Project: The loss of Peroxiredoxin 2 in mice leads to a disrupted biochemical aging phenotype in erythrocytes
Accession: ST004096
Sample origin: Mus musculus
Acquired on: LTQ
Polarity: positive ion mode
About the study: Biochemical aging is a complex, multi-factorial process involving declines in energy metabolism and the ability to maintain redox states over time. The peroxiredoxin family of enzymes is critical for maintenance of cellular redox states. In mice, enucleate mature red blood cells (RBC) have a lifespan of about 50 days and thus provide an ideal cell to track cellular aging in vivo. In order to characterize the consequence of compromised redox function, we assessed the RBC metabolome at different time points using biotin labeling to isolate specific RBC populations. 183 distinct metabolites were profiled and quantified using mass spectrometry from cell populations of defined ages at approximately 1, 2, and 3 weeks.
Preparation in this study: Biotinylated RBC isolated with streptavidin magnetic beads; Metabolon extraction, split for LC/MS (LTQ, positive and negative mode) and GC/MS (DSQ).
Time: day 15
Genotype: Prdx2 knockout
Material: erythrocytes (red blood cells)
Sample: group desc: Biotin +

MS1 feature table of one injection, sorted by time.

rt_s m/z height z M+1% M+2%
252 261.1 9.8e3 - - -
252 113.2 8.6e3 - - -
252 435.1 8.1e3 - - -
252 342.2 8.0e3 - - -
252 502.0 7.6e3 - - -
252 415.3 7.2e3 - - -
252 670.2 3.4e4 - - -
252 592.2 3.3e4 - - -
252 665.2 1.3e4 - - -
252 667.0 7.5e3 - - -
252 504.3 7.2e3 1 51 -
252 362.2 6.3e3 - - -
252 503.4 6.1e3 - - -
253 671.2 6.0e4 - - -
253 670.7 2.5e4 - - -
253 340.3 1.1e4 - - -
253 555.1 8.5e3 1 48 -
253 447.3 7.5e3 - - -
253 377.1 6.9e3 - - -
253 483.2 6.7e3 - - -
253 568.1 6.1e3 - - -
253 669.5 1.0e4 - - -
253 650.3 9.7e3 - - -
253 449.9 9.5e3 - - -
253 665.8 9.2e3 - - -
253 680.4 6.0e3 - - -
254 412.5 1.5e4 - - -
254 156.2 9.1e3 - - -
254 374.0 7.6e3 - - -
254 349.2 6.9e3 - - -
254 673.5 6.2e3 - - -
254 104.2 1.8e4 - - -
254 453.7 1.8e4 - - -
254 454.9 1.0e4 - - -
254 345.0 6.4e3 - - -
254 679.2 6.0e3 - - -
254 694.4 8.1e3 - - -
256 412.9 1.5e4 - - -
256 709.3 9.2e3 - - -
256 479.1 7.0e3 - - -
256 174.2 4.1e4 - - -
256 666.2 2.0e4 1 48 15
256 264.1 1.3e4 - - -
256 416.1 7.2e3 - - -
256 463.5 6.0e3 - - -
257 389.3 9.4e3 - - -
257 521.1 6.5e3 - - -
257 157.2 3.8e4 - - -
257 390.1 2.7e4 - - -
257 355.2 1.6e4 - - -
257 453.0 8.9e3 - - -
257 372.2 7.9e3 - - -
257 731.5 6.1e3 - - -
257 450.1 9.6e3 - - -
257 456.1 7.8e3 - - -
257 414.8 6.7e3 - - -
258 315.1 2.0e4 - - -
258 392.1 1.5e4 - - -
258 375.1 1.4e4 - - -
258 431.2 6.0e3 - - -
259 508.2 1.2e4 1 25 -
259 374.4 8.9e3 - - -
259 946.9 8.0e3 - - -
259 416.3 1.0e4 - - -
259 510.2 7.0e3 - - -
259 449.2 6.5e3 - - -
260 410.9 3.8e4 - - -
260 423.1 1.1e4 - - -
260 422.1 8.1e3 - - -
260 421.2 8.0e3 - - -
260 428.1 7.7e3 - - -
260 523.1 2.2e4 - - -
260 409.3 1.9e4 - - -
260 306.2 1.2e4 - - -
260 445.2 8.4e3 - - -
260 524.8 8.2e3 - - -
260 805.4 7.0e3 - - -
260 117.2 1.7e4 - - -
260 810.4 1.4e4 - - -
260 946.3 8.7e3 1 40 -
261 362.1 1.3e4 - - -
261 348.2 7.3e3 - - -
261 537.9 1.7e4 1 36 -
261 361.8 1.6e4 - - -
261 363.1 6.6e3 - - -
261 364.1 6.0e3 - - -
262 542.6 1.0e4 - - -
262 526.4 6.1e3 - - -
262 448.2 1.9e4 - - -
262 811.0 1.8e4 - - -
262 337.1 9.7e3 - - -
262 122.2 7.5e3 - - -
262 536.1 6.4e3 - - -
262 552.3 2.3e4 - - -
262 554.0 6.8e3 - - -
262 520.3 6.2e3 - - -
262 433.2 6.0e3 - - -
263 329.3 2.8e4 - - -
263 557.1 1.5e4 1 16 -
263 530.1 6.9e3 - - -
263 177.0 4.0e4 - - -
263 664.3 7.1e3 1 23 -
263 562.5 6.6e3 - - -
264 273.1 2.5e4 - - -
264 568.6 1.2e4 - - -
264 571.6 8.3e3 - - -
264 175.0 4.8e4 - - -
264 584.0 1.3e4 1 40 -
264 105.1 1.3e4 - - -
264 444.2 6.4e3 - - -
265 581.9 2.5e4 1 33 -
265 574.6 6.2e3 - - -
265 382.1 4.7e4 - - -
265 387.3 3.0e4 - - -
265 586.3 1.1e4 1 40 -
265 352.1 9.3e3 - - -
265 576.0 9.3e3 - - -
265 618.2 8.4e3 - - -
265 338.1 3.2e4 - - -
265 281.1 2.4e4 - - -
265 346.2 1.4e4 - - -
265 347.1 1.2e4 - - -
265 348.1 8.2e3 - - -
265 596.9 7.3e3 - - -
265 436.1 6.3e3 - - -
266 303.1 1.2e4 - - -
266 590.4 9.0e3 - - -
266 366.2 6.7e3 - - -
266 591.4 6.5e3 - - -
266 231.0 4.0e4 - - -
266 454.0 2.6e4 - - -
266 590.1 7.5e3 - - -
267 612.9 1.4e4 - - -
267 431.2 3.2e4 1 30 -
267 611.1 2.7e4 - - -
267 465.1 1.5e4 - - -
267 605.4 1.1e4 1 54 -
267 466.1 9.0e3 - - -
267 615.5 6.0e3 - - -
268 371.2 7.3e3 - - -
268 626.0 2.9e4 - - -
268 503.4 6.7e3 - - -
268 630.5 6.2e3 - - -
268 358.1 7.1e3 - - -
269 411.7 3.9e4 - - -
269 207.0 3.8e4 - - -
269 220.1 3.0e4 - - -
269 192.1 2.1e4 - - -
269 390.5 1.7e4 - - -
269 403.3 1.2e4 - - -
269 452.6 9.0e3 - - -
269 649.3 7.6e3 - - -
269 534.2 7.1e3 - - -
270 470.2 2.6e4 1 36 21
270 409.2 2.3e4 - - -
270 475.3 1.8e4 1 46 -
270 540.1 8.0e3 - - -
270 643.7 7.2e3 - - -
270 523.2 7.1e3 - - -
270 411.4 6.0e4 - - -
270 404.1 2.0e4 - - -
270 405.2 1.5e4 - - -
270 377.8 6.5e3 - - -
271 669.8 1.2e4 - - -
271 664.3 8.3e3 - - -
271 347.3 7.6e3 - - -
271 670.5 6.2e3 - - -
271 504.0 2.8e4 1 34 -
271 406.3 6.7e3 - - -
271 686.0 7.1e3 - - -
271 518.0 6.0e3 - - -
272 167.0 5.2e4 - - -
272 270.1 3.9e4 - - -
272 684.6 1.7e4 - - -
272 519.3 9.2e3 1 43 -
272 214.2 3.1e4 - - -
272 236.1 2.2e4 - - -
272 412.3 1.9e4 - - -
273 408.8 1.7e4 - - -
273 342.2 1.2e4 - - -
273 343.2 2.2e4 - - -
273 384.2 1.8e4 - - -
273 341.2 9.7e3 - - -
273 708.3 6.1e3 - - -
274 365.2 8.2e3 - - -
274 539.7 7.0e3 - - -
274 411.9 3.4e4 - - -
274 728.5 7.3e3 - - -
274 232.1 4.8e4 - - -
274 624.7 8.8e3 - - -
274 563.7 8.0e3 - - -
274 718.2 7.4e3 - - -
274 433.8 7.3e3 - - -
275 208.2 5.5e4 - - -
275 347.2 9.4e3 - - -
275 693.9 8.5e3 - - -
275 560.2 6.6e3 - - -
275 316.2 4.8e4 - - -
275 233.2 4.0e4 - - -
275 574.1 1.6e4 1 50 -
